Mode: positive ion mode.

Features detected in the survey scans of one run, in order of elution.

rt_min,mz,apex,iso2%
13.58,508.148,3.4e4,-
13.73,325.139,3.4e5,-
13.73,325.137,8.3e4,-
13.73,325.132,4.9e4,-
13.73,266.232,3.4e4,-
14.37,377.041,5.6e4,-
14.50,506.186,1.2e5,-
14.70,207.113,4.5e5,-
14.70,166.086,2.7e5,-
14.70,207.110,7.7e4,-
14.70,207.111,6.8e4,-
14.70,166.084,4.9e4,-
14.70,166.085,4.0e4,-
14.76,380.032,9.3e4,19
14.76,308.134,6.1e4,-
14.79,660.113,6.8e4,-
14.85,471.103,4.8e4,-
14.88,482.089,1.2e5,-
14.88,385.106,7.8e4,-
15.18,220.118,4.0e4,-
15.27,354.078,1.1e5,-
15.37,506.186,3.3e4,-
15.41,235.178,5.8e4,-
15.47,236.184,4.4e4,-
15.62,235.176,3.8e4,-
15.65,235.180,2.2e5,-
15.65,379.038,5.4e4,-
15.86,236.184,4.2e4,-
15.96,266.232,3.8e4,-
16.35,378.039,3.1e4,-
16.38,1146.752,3.3e4,-
16.52,469.353,5.2e4,-
16.56,236.184,5.0e4,-
16.65,355.102,1.5e5,-
16.68,236.184,4.7e4,-
16.79,811.918,3.4e4,-
16.92,540.612,6.1e4,-
17.07,205.097,1.5e5,-
17.07,376.042,3.2e4,-
17.07,205.093,3.0e4,-
